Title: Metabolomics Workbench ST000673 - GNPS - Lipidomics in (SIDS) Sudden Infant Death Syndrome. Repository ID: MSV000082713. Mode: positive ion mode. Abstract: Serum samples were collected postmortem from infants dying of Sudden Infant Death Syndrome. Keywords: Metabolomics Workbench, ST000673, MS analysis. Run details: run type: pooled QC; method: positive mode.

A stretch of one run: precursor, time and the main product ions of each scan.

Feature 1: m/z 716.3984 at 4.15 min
119.086 -- 16 / 285.171 -- 6 / 395.204 -- 2
431.226 -- 13 / 497.201 -- 4 / 539.284 -- 3
563.287 -- 15 / 565.300 -- 41 / 699.376 -- 96
716.398 -- 100

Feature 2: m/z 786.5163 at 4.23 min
59.063 -- 6 / 184.073 -- 32 / 742.404 -- 2
752.513 -- 3 / 768.513 -- 2 / 768.553 -- 7
769.601 -- 2 / 786.517 -- 100

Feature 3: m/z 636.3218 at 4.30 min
117.012 -- 2 / 361.157 -- 1 / 507.177 -- 2
522.946 -- 1 / 533.237 -- 2 / 563.227 -- 3
589.279 -- 11 / 619.293 -- 100 / 619.373 -- 2
636.330 -- 11

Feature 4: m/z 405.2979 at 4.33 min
57.074 -- 6 / 71.088 -- 11 / 113.135 -- 3
127.147 -- 3 / 149.022 -- 32 / 238.913 -- 4
261.153 -- 7 / 293.175 -- 6 / 322.227 -- 3
405.299 -- 100

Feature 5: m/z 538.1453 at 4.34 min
207.030 -- 40 / 209.012 -- 12 / 223.065 -- 100
281.051 -- 96 / 297.082 -- 20 / 299.060 -- 29
397.370 -- 32 / 505.102 -- 11 / 521.117 -- 63
538.147 -- 51

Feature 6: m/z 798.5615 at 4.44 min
149.023 -- 3 / 167.035 -- 1 / 184.072 -- 19
279.160 -- 1 / 391.285 -- 12 / 615.482 -- 3
739.475 -- 6 / 780.552 -- 97 / 798.556 -- 100

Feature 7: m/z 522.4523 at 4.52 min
88.114 -- 38 / 132.131 -- 12 / 132.141 -- 50
184.073 -- 30 / 360.333 -- 13 / 416.282 -- 100
487.366 -- 15 / 487.390 -- 37 / 504.360 -- 15
522.453 -- 55

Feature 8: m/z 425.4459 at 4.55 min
57.076 -- 1 / 88.077 -- 12 / 88.114 -- 100
133.083 -- 2 / 134.094 -- 2 / 239.153 -- 9
240.152 -- 5 / 336.855 -- 1 / 425.448 -- 23

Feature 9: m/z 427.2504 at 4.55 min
88.110 -- 3 / 164.984 -- 12 / 179.000 -- 21
194.987 -- 3 / 247.063 -- 9 / 261.079 -- 5
317.176 -- 4 / 329.141 -- 5 / 410.395 -- 4
427.251 -- 100

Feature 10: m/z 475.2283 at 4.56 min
147.020 -- 7 / 148.025 -- 4 / 149.026 -- 4
335.180 -- 4 / 362.100 -- 5 / 363.102 -- 10
417.159 -- 8 / 418.165 -- 28 / 419.166 -- 100
475.228 -- 63

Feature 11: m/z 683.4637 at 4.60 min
59.063 -- 7 / 335.178 -- 5 / 510.195 -- 8
511.190 -- 13 / 566.249 -- 6 / 567.255 -- 11
622.325 -- 6 / 623.317 -- 49 / 643.305 -- 5
683.459 -- 100

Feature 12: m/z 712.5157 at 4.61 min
88.073 -- 4 / 88.113 -- 100 / 89.118 -- 22
512.445 -- 9 / 621.298 -- 5 / 621.317 -- 20
638.350 -- 20 / 694.365 -- 21

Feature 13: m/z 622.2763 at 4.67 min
223.052 -- 20 / 272.210 -- 14 / 279.115 -- 17
280.118 -- 16 / 336.181 -- 19 / 453.123 -- 19
454.127 -- 33 / 509.185 -- 41 / 510.189 -- 100
566.251 -- 79

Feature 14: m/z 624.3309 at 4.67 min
224.056 -- 14 / 281.121 -- 12 / 454.128 -- 12
455.126 -- 26 / 456.132 -- 23 / 510.193 -- 15
511.191 -- 68 / 512.193 -- 100 / 567.254 -- 30
568.256 -- 94

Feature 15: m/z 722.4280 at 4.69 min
101.108 -- 2 / 102.129 -- 21 / 279.113 -- 1
335.176 -- 2 / 433.154 -- 3 / 453.124 -- 2
509.183 -- 9 / 565.247 -- 7 / 621.309 -- 100
722.424 -- 78

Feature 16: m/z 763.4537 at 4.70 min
84.079 -- 1 / 143.118 -- 5 / 143.154 -- 100
621.307 -- 3 / 643.285 -- 5 / 703.301 -- 25
721.295 -- 3 / 722.253 -- 4 / 722.277 -- 1
763.456 -- 54

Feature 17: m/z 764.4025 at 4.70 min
102.092 -- 3 / 143.154 -- 20 / 144.157 -- 6
335.180 -- 4 / 453.122 -- 4 / 509.185 -- 15
565.248 -- 16 / 621.311 -- 100 / 663.319 -- 12
704.305 -- 7

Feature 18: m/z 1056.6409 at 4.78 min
419.315 -- 2 / 509.181 -- 3 / 509.197 -- 1
565.246 -- 6 / 621.311 -- 100 / 638.337 -- 42
649.321 -- 2 / 653.335 -- 2 / 666.370 -- 6
1056.648 -- 22

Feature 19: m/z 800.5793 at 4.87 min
184.073 -- 21 / 782.568 -- 100 / 800.577 -- 76

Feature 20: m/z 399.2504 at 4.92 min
143.012 -- 3 / 199.070 -- 12 / 235.247 -- 3
256.963 -- 8 / 299.166 -- 14 / 338.963 -- 9
338.978 -- 5 / 354.371 -- 6 / 381.316 -- 26
399.254 -- 100

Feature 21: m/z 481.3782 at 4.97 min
139.074 -- 4 / 221.117 -- 4 / 290.293 -- 5
308.305 -- 7 / 400.365 -- 5 / 404.364 -- 7
418.376 -- 9 / 428.356 -- 6 / 446.370 -- 100
464.381 -- 43

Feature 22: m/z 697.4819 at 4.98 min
59.062 -- 7 / 385.177 -- 2 / 615.407 -- 1
615.456 -- 6 / 638.423 -- 3 / 638.460 -- 2
697.473 -- 100

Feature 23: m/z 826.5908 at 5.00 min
184.073 -- 17 / 185.073 -- 1 / 549.487 -- 55
808.582 -- 71 / 809.523 -- 8 / 826.588 -- 100

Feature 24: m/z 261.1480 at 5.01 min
54.989 -- 14 / 74.100 -- 8 / 98.976 -- 100
99.977 -- 18 / 140.002 -- 15 / 141.005 -- 11
158.998 -- 56 / 159.993 -- 30 / 160.036 -- 16
201.030 -- 20

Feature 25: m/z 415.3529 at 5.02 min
85.065 -- 19 / 88.111 -- 17 / 119.085 -- 15
151.075 -- 56 / 205.119 -- 15 / 239.230 -- 31
295.132 -- 17 / 341.306 -- 100 / 359.311 -- 18
397.369 -- 30

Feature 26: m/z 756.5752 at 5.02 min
95.088 -- 9 / 163.143 -- 14 / 184.071 -- 77
285.257 -- 16 / 313.275 -- 41 / 421.381 -- 12
545.512 -- 100 / 597.470 -- 43 / 738.473 -- 15
738.510 -- 97

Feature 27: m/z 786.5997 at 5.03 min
184.072 -- 15 / 185.074 -- 1 / 311.231 -- 1
751.550 -- 1 / 768.579 -- 11 / 769.517 -- 1
769.540 -- 2 / 784.074 -- 1 / 786.596 -- 100

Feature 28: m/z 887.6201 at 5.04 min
88.112 -- 9 / 455.312 -- 13 / 485.364 -- 4
623.722 -- 1 / 800.576 -- 1 / 887.615 -- 100

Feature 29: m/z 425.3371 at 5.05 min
57.073 -- 3 / 88.108 -- 2 / 150.025 -- 2
239.153 -- 10 / 240.150 -- 8 / 326.292 -- 4
365.262 -- 8 / 407.391 -- 4 / 408.330 -- 3
425.342 -- 100

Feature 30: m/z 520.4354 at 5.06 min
88.076 -- 4 / 88.114 -- 96 / 102.125 -- 5
184.070 -- 4 / 428.370 -- 2 / 447.270 -- 5
502.368 -- 4 / 502.402 -- 3 / 503.304 -- 8
520.438 -- 100

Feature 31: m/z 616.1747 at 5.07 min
557.157 -- 15 / 616.176 -- 100

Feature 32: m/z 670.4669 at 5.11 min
119.086 -- 14 / 135.083 -- 4 / 239.236 -- 9
385.297 -- 27 / 501.353 -- 18 / 519.365 -- 41
635.521 -- 3 / 653.379 -- 3 / 653.456 -- 100
670.473 -- 76

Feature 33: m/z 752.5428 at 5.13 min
86.097 -- 4 / 100.111 -- 4 / 132.138 -- 57
184.072 -- 100 / 385.293 -- 7 / 653.469 -- 6
653.491 -- 5 / 697.536 -- 9 / 735.503 -- 13

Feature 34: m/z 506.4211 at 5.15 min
74.098 -- 19 / 88.075 -- 5 / 88.114 -- 44
200.934 -- 4 / 339.293 -- 33 / 419.346 -- 20
446.302 -- 10 / 471.420 -- 11 / 489.205 -- 5
506.415 -- 100

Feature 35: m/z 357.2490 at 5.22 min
86.094 -- 4 / 88.114 -- 4 / 118.922 -- 8
162.945 -- 23 / 236.243 -- 10 / 256.971 -- 4
264.268 -- 5 / 340.364 -- 11 / 348.242 -- 45
357.249 -- 100

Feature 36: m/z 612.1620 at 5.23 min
207.030 -- 17 / 223.062 -- 24 / 267.000 -- 8
281.050 -- 100 / 297.083 -- 60 / 299.059 -- 10
355.069 -- 71 / 373.083 -- 12 / 595.138 -- 31
612.168 -- 68

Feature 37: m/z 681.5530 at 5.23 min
468.478 -- 2 / 474.469 -- 1 / 492.478 -- 1
498.484 -- 14 / 509.191 -- 1 / 621.307 -- 1
621.436 -- 1 / 622.479 -- 32 / 664.448 -- 2
681.552 -- 100

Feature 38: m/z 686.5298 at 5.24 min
184.073 -- 39 / 514.457 -- 24 / 515.467 -- 4
638.448 -- 42 / 639.446 -- 4 / 657.507 -- 5
675.544 -- 100 / 676.524 -- 3 / 676.554 -- 7
686.529 -- 31

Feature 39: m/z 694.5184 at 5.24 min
448.778 -- 3 / 474.466 -- 6 / 475.476 -- 1
492.476 -- 7 / 493.468 -- 1 / 579.534 -- 25
664.978 -- 7 / 665.477 -- 1 / 692.307 -- 1
694.514 -- 100

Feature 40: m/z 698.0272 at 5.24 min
146.984 -- 2 / 474.465 -- 1 / 493.476 -- 1
514.459 -- 44 / 515.461 -- 52 / 638.174 -- 2
638.449 -- 61 / 639.453 -- 100 / 681.372 -- 2
698.023 -- 10

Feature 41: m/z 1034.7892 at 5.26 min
413.263 -- 3 / 514.461 -- 9 / 638.413 -- 3
638.452 -- 21 / 644.325 -- 10 / 697.523 -- 100
698.496 -- 3 / 698.528 -- 9 / 755.507 -- 2
1034.787 -- 72

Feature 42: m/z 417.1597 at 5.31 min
57.075 -- 3 / 147.113 -- 4 / 159.080 -- 3
223.049 -- 6 / 228.998 -- 4 / 271.214 -- 7
335.192 -- 4 / 361.096 -- 4 / 400.350 -- 6
417.155 -- 100

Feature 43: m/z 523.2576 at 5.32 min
59.062 -- 2 / 107.047 -- 7 / 131.082 -- 4
133.063 -- 3 / 145.066 -- 7 / 159.080 -- 32
184.072 -- 4 / 215.081 -- 5 / 253.117 -- 7
523.259 -- 100

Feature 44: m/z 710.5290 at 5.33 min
88.114 -- 5 / 514.451 -- 17 / 540.472 -- 20
623.348 -- 7 / 638.451 -- 34 / 651.459 -- 9
664.464 -- 30 / 697.523 -- 100 / 698.533 -- 13
710.521 -- 57

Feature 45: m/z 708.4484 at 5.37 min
88.112 -- 9 / 495.484 -- 3 / 519.490 -- 2
524.503 -- 5 / 525.504 -- 15 / 593.512 -- 2
621.343 -- 5 / 648.486 -- 3 / 649.491 -- 41
708.442 -- 100

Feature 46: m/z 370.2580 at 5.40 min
57.072 -- 3 / 86.095 -- 3 / 100.117 -- 3
162.947 -- 19 / 252.150 -- 3 / 262.256 -- 13
353.244 -- 5 / 353.344 -- 10 / 361.250 -- 21
370.258 -- 100

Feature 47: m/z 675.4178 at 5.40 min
86.100 -- 1 / 124.999 -- 2 / 184.074 -- 100
617.181 -- 1 / 657.530 -- 3 / 675.425 -- 59

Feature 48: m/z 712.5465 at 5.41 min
59.063 -- 8 / 184.074 -- 37 / 518.493 -- 5
540.476 -- 25 / 541.479 -- 5 / 653.467 -- 4
664.470 -- 42 / 665.473 -- 4 / 701.558 -- 100
702.571 -- 10

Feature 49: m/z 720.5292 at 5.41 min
184.074 -- 2 / 461.787 -- 2 / 500.483 -- 6
518.494 -- 8 / 621.342 -- 3 / 650.421 -- 2
680.432 -- 3 / 690.990 -- 7 / 691.498 -- 3
720.529 -- 100

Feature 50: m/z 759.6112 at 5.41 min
184.073 -- 25 / 185.081 -- 2 / 699.526 -- 2
701.557 -- 100

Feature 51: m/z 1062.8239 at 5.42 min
184.072 -- 9 / 664.465 -- 14 / 700.493 -- 10
701.556 -- 84 / 702.542 -- 8 / 702.583 -- 5
723.540 -- 100 / 724.546 -- 13 / 724.572 -- 9
1062.814 -- 75

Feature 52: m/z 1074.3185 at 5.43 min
540.479 -- 9 / 541.480 -- 2 / 664.467 -- 16
665.467 -- 7 / 723.538 -- 100 / 724.546 -- 48
725.550 -- 4 / 1074.317 -- 62

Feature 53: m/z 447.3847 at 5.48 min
71.088 -- 10 / 85.102 -- 12 / 141.164 -- 12
149.023 -- 41 / 165.091 -- 66 / 166.094 -- 28
167.034 -- 6 / 289.179 -- 9 / 429.370 -- 100
430.376 -- 42

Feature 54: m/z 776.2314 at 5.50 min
281.053 -- 15 / 341.022 -- 11 / 355.071 -- 33
371.102 -- 36 / 429.088 -- 17 / 445.121 -- 19
503.105 -- 12 / 717.444 -- 8 / 741.195 -- 12
776.233 -- 100

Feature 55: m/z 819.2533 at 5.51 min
59.064 -- 12 / 219.171 -- 4 / 704.517 -- 5
711.543 -- 3 / 715.500 -- 5 / 723.528 -- 5
760.487 -- 3 / 787.988 -- 8 / 802.525 -- 5
819.259 -- 100

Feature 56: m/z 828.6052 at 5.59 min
184.073 -- 23 / 643.400 -- 1 / 645.486 -- 2
755.538 -- 1 / 769.459 -- 2 / 809.564 -- 1
810.597 -- 100

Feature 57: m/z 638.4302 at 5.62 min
88.113 -- 22 / 223.053 -- 2 / 243.171 -- 1
335.179 -- 2 / 453.110 -- 2 / 453.131 -- 3
509.183 -- 13 / 565.248 -- 11 / 621.310 -- 57
638.430 -- 100

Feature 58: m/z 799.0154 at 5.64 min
184.071 -- 100 / 528.477 -- 12 / 614.482 -- 13
682.475 -- 48 / 711.506 -- 21 / 741.541 -- 14
741.576 -- 29 / 780.561 -- 29 / 796.563 -- 22
799.022 -- 92

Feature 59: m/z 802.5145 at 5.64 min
203.143 -- 3 / 204.146 -- 1 / 219.174 -- 100
220.177 -- 58 / 619.467 -- 4 / 729.466 -- 5
743.460 -- 5 / 785.528 -- 31

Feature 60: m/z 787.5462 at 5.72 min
184.073 -- 100 / 185.076 -- 12 / 593.449 -- 7
604.486 -- 10 / 639.520 -- 7 / 727.530 -- 17
728.484 -- 11 / 752.522 -- 29 / 769.512 -- 12
776.505 -- 8

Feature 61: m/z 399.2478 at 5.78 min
101.098 -- 7 / 199.072 -- 27 / 299.166 -- 31
338.951 -- 6 / 338.968 -- 12 / 378.753 -- 6
381.312 -- 9 / 382.245 -- 5 / 382.373 -- 8
399.248 -- 100

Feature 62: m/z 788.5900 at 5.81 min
184.073 -- 17 / 603.522 -- 1 / 647.505 -- 3
730.536 -- 100 / 788.582 -- 74

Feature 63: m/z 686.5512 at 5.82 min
184.071 -- 6 / 250.253 -- 36 / 268.259 -- 5
369.358 -- 6 / 488.481 -- 12 / 490.494 -- 6
506.488 -- 54 / 524.514 -- 7 / 668.545 -- 100
686.550 -- 90

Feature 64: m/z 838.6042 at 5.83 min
184.073 -- 12 / 653.547 -- 2 / 780.552 -- 100
820.612 -- 3 / 838.605 -- 34

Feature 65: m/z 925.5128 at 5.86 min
399.218 -- 2 / 479.193 -- 3 / 725.540 -- 2
725.557 -- 4 / 779.526 -- 7 / 800.078 -- 1
865.481 -- 2 / 881.484 -- 2 / 889.544 -- 2
925.514 -- 100

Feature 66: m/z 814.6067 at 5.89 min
184.073 -- 13 / 629.538 -- 3 / 631.466 -- 2
755.458 -- 2 / 756.553 -- 100 / 814.597 -- 33

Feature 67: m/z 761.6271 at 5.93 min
184.073 -- 25 / 703.572 -- 100

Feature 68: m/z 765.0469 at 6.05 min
184.074 -- 15 / 542.489 -- 11 / 623.502 -- 39
624.505 -- 75 / 666.484 -- 23 / 725.555 -- 100
726.559 -- 9 / 745.479 -- 15 / 756.555 -- 13
765.050 -- 28

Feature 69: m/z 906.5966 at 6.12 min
184.073 -- 1 / 341.304 -- 3 / 628.541 -- 1
629.548 -- 100 / 806.561 -- 3 / 807.567 -- 4
862.520 -- 1 / 889.580 -- 14 / 906.604 -- 27

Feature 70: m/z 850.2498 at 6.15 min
266.997 -- 4 / 281.049 -- 9 / 341.016 -- 8
355.070 -- 36 / 371.100 -- 26 / 429.085 -- 13
445.117 -- 15 / 503.108 -- 5 / 815.212 -- 13
850.248 -- 100

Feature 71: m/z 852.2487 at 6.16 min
355.072 -- 14 / 356.068 -- 7 / 357.069 -- 12
371.101 -- 11 / 372.105 -- 7 / 373.097 -- 11
445.123 -- 10 / 794.568 -- 51 / 817.211 -- 9
852.251 -- 100

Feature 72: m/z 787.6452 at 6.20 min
184.073 -- 100 / 185.077 -- 10 / 207.997 -- 7
580.532 -- 5 / 646.489 -- 6 / 727.577 -- 30
728.477 -- 7 / 729.590 -- 70 / 733.545 -- 5
782.574 -- 4

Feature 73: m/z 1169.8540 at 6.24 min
703.574 -- 17 / 705.590 -- 48 / 717.590 -- 50
725.555 -- 32 / 727.572 -- 60 / 729.589 -- 20
806.570 -- 100 / 807.586 -- 24 / 828.550 -- 63
1169.839 -- 91

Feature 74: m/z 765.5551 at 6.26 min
184.073 -- 8 / 185.076 -- 1 / 579.531 -- 3
580.537 -- 29 / 623.501 -- 9 / 624.505 -- 100

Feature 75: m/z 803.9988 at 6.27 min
146.982 -- 2 / 184.073 -- 47 / 185.075 -- 6
599.502 -- 5 / 621.484 -- 47 / 745.475 -- 49
782.567 -- 81 / 783.569 -- 100 / 784.570 -- 47
785.575 -- 3

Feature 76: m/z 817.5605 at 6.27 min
184.072 -- 84 / 717.584 -- 19 / 759.567 -- 100
769.474 -- 15 / 782.572 -- 15 / 783.570 -- 27
784.567 -- 20 / 806.564 -- 63 / 808.582 -- 18
809.583 -- 13

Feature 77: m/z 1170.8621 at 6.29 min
184.073 -- 33 / 717.591 -- 34 / 718.575 -- 23
766.581 -- 40 / 782.565 -- 100 / 783.559 -- 67
784.576 -- 20 / 804.554 -- 20 / 805.549 -- 26
806.547 -- 17

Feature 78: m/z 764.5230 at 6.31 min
184.073 -- 7 / 313.273 -- 1 / 579.534 -- 46
623.503 -- 92 / 764.532 -- 100

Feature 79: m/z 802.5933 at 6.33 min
184.073 -- 17 / 185.075 -- 1 / 219.174 -- 2
220.176 -- 1 / 478.330 -- 1 / 479.332 -- 1
674.421 -- 1 / 758.566 -- 4 / 782.568 -- 24
802.588 -- 100

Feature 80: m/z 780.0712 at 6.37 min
146.982 -- 4 / 184.074 -- 56 / 185.077 -- 7
575.501 -- 8 / 597.485 -- 38 / 721.478 -- 52
758.567 -- 70 / 759.571 -- 100 / 760.572 -- 53

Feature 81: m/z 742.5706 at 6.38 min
184.072 -- 16 / 313.274 -- 4 / 314.277 -- 5
315.279 -- 3 / 331.278 -- 1 / 599.501 -- 11
600.507 -- 14 / 601.510 -- 100

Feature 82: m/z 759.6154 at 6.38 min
86.098 -- 5 / 125.000 -- 10 / 184.072 -- 100
184.856 -- 4 / 184.961 -- 6 / 185.074 -- 36
496.339 -- 3 / 497.343 -- 4 / 576.505 -- 2
757.143 -- 16

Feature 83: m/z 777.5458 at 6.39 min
184.073 -- 3 / 478.326 -- 10 / 502.330 -- 13
575.503 -- 5 / 649.420 -- 6 / 664.265 -- 2
737.446 -- 2 / 758.565 -- 4 / 759.572 -- 4
777.542 -- 100

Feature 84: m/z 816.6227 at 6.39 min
184.073 -- 15 / 758.569 -- 100 / 808.585 -- 4
816.617 -- 24

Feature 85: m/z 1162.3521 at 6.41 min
184.073 -- 12 / 758.569 -- 100 / 759.573 -- 16
781.557 -- 3 / 782.569 -- 6 / 783.568 -- 3
784.580 -- 3 / 807.575 -- 3 / 808.585 -- 53
809.583 -- 7

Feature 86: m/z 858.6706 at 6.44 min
184.073 -- 74 / 758.567 -- 100 / 759.572 -- 29
785.581 -- 4 / 841.491 -- 9

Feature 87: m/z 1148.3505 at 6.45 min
184.073 -- 7 / 575.504 -- 1 / 597.483 -- 5
721.472 -- 7 / 746.571 -- 2 / 758.568 -- 78
759.568 -- 8 / 780.550 -- 100 / 781.555 -- 9
1148.335 -- 32

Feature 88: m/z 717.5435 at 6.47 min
125.000 -- 2 / 184.073 -- 92 / 575.503 -- 7
576.507 -- 100 / 699.579 -- 3

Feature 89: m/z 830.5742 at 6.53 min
146.982 -- 1 / 184.074 -- 1 / 219.174 -- 1
625.517 -- 1 / 647.498 -- 14 / 771.492 -- 15
808.589 -- 1 / 809.594 -- 1 / 813.563 -- 1
830.566 -- 100

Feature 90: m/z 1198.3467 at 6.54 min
184.073 -- 11 / 758.564 -- 19 / 782.575 -- 16
784.579 -- 28 / 806.565 -- 59 / 807.568 -- 12
808.577 -- 30 / 820.578 -- 10 / 830.570 -- 23
1198.352 -- 100

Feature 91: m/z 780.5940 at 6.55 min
146.982 -- 5 / 184.073 -- 76 / 185.076 -- 3
575.502 -- 14 / 597.483 -- 45 / 639.523 -- 3
721.477 -- 62 / 758.568 -- 100 / 759.570 -- 94

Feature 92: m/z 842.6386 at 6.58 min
184.073 -- 12 / 784.583 -- 100 / 842.631 -- 22

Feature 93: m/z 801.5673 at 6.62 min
184.073 -- 100 / 219.173 -- 21 / 463.327 -- 7
772.580 -- 14 / 783.631 -- 7 / 784.578 -- 96
785.576 -- 10 / 794.557 -- 8 / 796.573 -- 28
796.603 -- 14

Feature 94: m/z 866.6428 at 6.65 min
184.072 -- 13 / 766.562 -- 4 / 767.565 -- 2
808.582 -- 100 / 866.631 -- 26

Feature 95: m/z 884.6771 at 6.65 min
184.073 -- 21 / 783.570 -- 4 / 784.582 -- 100
785.581 -- 43 / 797.578 -- 9 / 797.596 -- 4
811.611 -- 2 / 824.532 -- 2 / 840.524 -- 3
884.676 -- 28

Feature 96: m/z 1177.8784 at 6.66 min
184.071 -- 15 / 766.575 -- 19 / 767.563 -- 9
784.572 -- 56 / 784.602 -- 26 / 785.590 -- 100
786.591 -- 56 / 787.594 -- 18 / 806.569 -- 18
809.584 -- 9

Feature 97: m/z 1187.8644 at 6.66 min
184.072 -- 14 / 623.512 -- 8 / 747.492 -- 7
772.579 -- 17 / 784.583 -- 96 / 785.587 -- 56
806.563 -- 83 / 807.569 -- 41 / 808.582 -- 16
1187.852 -- 100

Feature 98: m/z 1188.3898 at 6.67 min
184.073 -- 10 / 766.570 -- 11 / 772.585 -- 7
773.589 -- 9 / 784.583 -- 100 / 785.586 -- 39
806.565 -- 24 / 807.570 -- 24 / 808.582 -- 45
810.592 -- 9

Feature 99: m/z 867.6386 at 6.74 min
184.074 -- 24 / 724.525 -- 4 / 766.573 -- 17
767.575 -- 4 / 768.584 -- 12 / 784.584 -- 80
808.584 -- 10 / 809.585 -- 100 / 849.650 -- 5
867.648 -- 40

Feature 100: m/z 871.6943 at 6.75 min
184.073 -- 11 / 289.254 -- 1 / 770.598 -- 2
772.583 -- 8 / 784.583 -- 100 / 813.610 -- 5

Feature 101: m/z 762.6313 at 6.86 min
86.098 -- 2 / 125.000 -- 6 / 184.073 -- 100
185.076 -- 57 / 186.077 -- 29 / 385.274 -- 2
760.149 -- 7

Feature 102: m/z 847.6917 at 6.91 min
184.073 -- 11 / 760.584 -- 100

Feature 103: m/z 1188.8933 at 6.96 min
184.072 -- 34 / 758.572 -- 34 / 770.610 -- 39
782.566 -- 69 / 786.595 -- 62 / 787.606 -- 33
809.598 -- 32 / 810.605 -- 100 / 811.603 -- 58
832.578 -- 61

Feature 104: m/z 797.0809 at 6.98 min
184.073 -- 100 / 185.076 -- 17 / 760.587 -- 15
761.589 -- 12 / 782.558 -- 15 / 783.573 -- 18
786.601 -- 97 / 787.607 -- 54 / 788.604 -- 60
789.616 -- 41

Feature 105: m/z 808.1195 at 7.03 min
146.981 -- 3 / 184.073 -- 70 / 185.077 -- 7
603.538 -- 9 / 625.516 -- 44 / 749.509 -- 57
786.600 -- 63 / 787.603 -- 100 / 788.604 -- 56

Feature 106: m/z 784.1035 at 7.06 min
184.073 -- 100 / 185.077 -- 5

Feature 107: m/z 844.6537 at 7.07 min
184.074 -- 12 / 786.598 -- 100 / 844.646 -- 24

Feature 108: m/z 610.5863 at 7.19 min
59.064 -- 5 / 283.263 -- 10 / 312.259 -- 4
313.268 -- 4 / 337.269 -- 4 / 338.278 -- 4
369.352 -- 7 / 575.493 -- 76 / 593.506 -- 11
610.578 -- 100

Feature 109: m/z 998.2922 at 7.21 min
281.053 -- 5 / 341.019 -- 5 / 355.072 -- 16
371.102 -- 17 / 429.088 -- 12 / 445.119 -- 11
503.107 -- 7 / 519.143 -- 2 / 963.253 -- 8
998.283 -- 100

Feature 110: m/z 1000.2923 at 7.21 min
355.070 -- 8 / 371.102 -- 12 / 372.102 -- 5
373.100 -- 6 / 429.087 -- 6 / 431.083 -- 5
445.121 -- 7 / 447.115 -- 7 / 965.247 -- 11
1000.284 -- 100

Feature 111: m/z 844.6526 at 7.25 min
184.074 -- 21 / 682.633 -- 3 / 785.536 -- 2
786.600 -- 100

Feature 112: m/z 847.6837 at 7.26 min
184.073 -- 100 / 185.077 -- 7 / 746.605 -- 9
760.587 -- 83 / 760.657 -- 5 / 774.604 -- 4
789.613 -- 8 / 834.578 -- 8 / 835.601 -- 13
836.617 -- 6

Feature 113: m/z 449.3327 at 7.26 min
59.064 -- 100

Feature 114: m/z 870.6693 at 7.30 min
184.073 -- 11 / 787.607 -- 1 / 812.615 -- 100
870.666 -- 22

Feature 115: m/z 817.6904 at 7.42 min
184.073 -- 52 / 185.077 -- 3 / 465.341 -- 3
634.529 -- 3 / 758.520 -- 17 / 758.598 -- 7
759.575 -- 39 / 759.635 -- 100 / 788.099 -- 5
811.665 -- 3

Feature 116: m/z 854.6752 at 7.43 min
184.073 -- 10 / 796.620 -- 100 / 854.669 -- 20

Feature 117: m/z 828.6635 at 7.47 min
184.073 -- 22 / 185.077 -- 2 / 385.270 -- 2
768.597 -- 4 / 770.603 -- 100 / 785.557 -- 2
796.625 -- 5 / 811.658 -- 4 / 822.657 -- 3
823.627 -- 2

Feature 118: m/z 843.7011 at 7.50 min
184.074 -- 19 / 760.576 -- 1 / 770.601 -- 1
783.641 -- 1 / 784.530 -- 1 / 785.584 -- 4
785.653 -- 100
